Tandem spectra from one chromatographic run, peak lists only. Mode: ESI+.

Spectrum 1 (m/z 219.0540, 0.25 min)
High (>30%)	177.032; 195.042; 98.970; 195.005; 116.979
Mid (10-30%)	176.996; 134.988; 56.964; 203.130; 159.021; 200.046
Low (<10%)	71.948; 152.998; 118.076; 158.003; 133.094; 158.988

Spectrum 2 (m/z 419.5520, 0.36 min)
High (>30%)	162.111
Mid (10-30%)	293.095; 203.050; 160.032; 176.063
Low (<10%)	160.061; 176.008; 176.074; 293.144; 232.989; 220.071; 202.974; 176.034; 166.083; 338.047; 114.897; 174.048; 132.080

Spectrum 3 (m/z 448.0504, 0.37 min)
High (>30%)	162.112
Mid (10-30%)	411.954; 293.101; 280.100
Low (<10%)	149.992; 278.898; 203.056; 384.079; 160.060; 140.065; 187.009; 176.006; 176.072; 162.044; 221.010

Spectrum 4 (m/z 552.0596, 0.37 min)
High (>30%)	162.111; 443.925
Mid (10-30%)	136.939; 280.097; 411.964; 278.897; 307.932; 138.939; 116.905; 260.932; 192.043
Low (<10%)	176.013; 364.693; 198.973; 112.902; 292.883; 162.051; 242.039; 201.936; 186.994; 398.923; 156.047; 150.974; 208.021; 202.063; 149.992; 419.213; 293.127; 262.927; 218.948; 191.983

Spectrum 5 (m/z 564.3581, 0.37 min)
High (>30%)	136.940; 162.113; 268.829; 218.942; 301.943; 138.938
Mid (10-30%)	260.929; 551.946; 137.942; 166.951; 411.962; 135.004; 276.896; 208.014; 112.894; 234.917; 226.048; 166.002; 114.896; 150.976; 149.991; 192.040; 551.824; 466.785; 294.880; 430.724; 419.220; 388.005; 302.945; 316.905; 308.909; 300.959; 292.906; 480.925; 280.089; 162.051

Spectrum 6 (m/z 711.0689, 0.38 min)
High (>30%)	546.954; 284.971; 292.875; 300.946; 464.952; 278.899; 606.908; 530.980; 448.977; 268.830
Mid (10-30%)	442.905; 530.814; 218.943; 612.825; 294.873; 524.908; 276.903; 606.740; 202.968; 136.940; 382.948; 448.810; 508.766; 628.953; 546.792; 432.837; 270.828; 514.835; 612.988; 316.917; 262.925; 564.358; 456.880; 554.860; 524.737; 426.766

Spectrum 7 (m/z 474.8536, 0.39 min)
High (>30%)	284.973; 294.873; 202.969; 114.893; 448.979; 292.875
Mid (10-30%)	136.939; 474.852; 112.897
Low (<10%)	268.999; 366.971; 392.821; 310.848; 268.831; 186.994; 448.813; 376.931; 138.939; 392.905; 212.871; 218.942; 294.932; 376.880; 367.028; 318.926; 449.037; 276.900; 166.954

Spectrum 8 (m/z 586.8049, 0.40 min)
High (>30%)	292.875; 488.828; 284.972; 234.917; 316.920; 586.806; 308.849; 334.891; 136.940; 448.977; 318.917; 218.942; 498.898; 236.914
Mid (10-30%)	530.834; 332.892; 530.978; 202.968; 390.851; 112.896; 300.946; 294.873; 400.920; 366.973; 268.998; 432.869; 210.872
Low (<10%)	302.946; 499.234; 414.897; 268.832; 480.924; 398.922; 496.903; 432.837; 186.995

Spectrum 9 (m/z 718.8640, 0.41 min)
High (>30%)	316.919; 594.872; 496.899; 234.916; 692.853; 218.942
Mid (10-30%)	414.894; 332.894; 512.872; 398.923; 300.946; 578.900; 676.879; 480.925; 136.940
Low (<10%)	718.863; 292.874; 610.847; 554.860; 538.889; 456.878; 620.884; 638.849; 528.847; 276.903; 315.922; 382.948; 660.901; 318.918

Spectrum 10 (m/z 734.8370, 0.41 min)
High (>30%)	316.920; 594.875; 496.900; 292.874; 692.857; 234.917; 414.896; 512.871; 300.946; 332.894; 218.942; 578.903; 554.853; 734.843; 398.922
Mid (10-30%)	480.924; 456.878; 676.876; 276.903; 538.881; 636.862; 472.854; 136.940; 718.866; 570.836; 610.849
Low (<10%)	334.897; 440.913; 620.890; 498.898; 382.950; 318.918; 652.833; 514.880; 612.852; 374.874

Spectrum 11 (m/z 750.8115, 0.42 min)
High (>30%)	316.920; 594.878; 292.874; 496.897; 554.858; 750.811; 692.854; 234.917; 570.831; 218.944; 472.854; 332.895; 734.836; 578.902; 300.944
Mid (10-30%)	414.895; 398.921; 652.833; 676.882; 512.870; 456.878; 276.900; 480.923; 636.868; 538.883; 562.929; 136.939; 308.848; 718.861; 488.828
Low (<10%)	586.797; 610.853; 538.909; 318.918; 636.927; 440.913

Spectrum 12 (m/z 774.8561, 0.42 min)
High (>30%)	316.920; 774.855; 594.875; 496.899; 578.901; 676.877; 480.925
Mid (10-30%)	234.916; 398.922; 218.942; 292.875; 300.946; 414.896; 332.893; 512.871; 750.815; 692.853; 472.853; 610.850; 570.833; 554.854; 136.940; 734.838; 456.879
Low (<10%)	652.832; 538.887; 488.825; 718.865; 308.849; 636.859; 276.902; 390.845; 528.849; 382.949; 514.873; 758.878

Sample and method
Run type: pooled QC
Project: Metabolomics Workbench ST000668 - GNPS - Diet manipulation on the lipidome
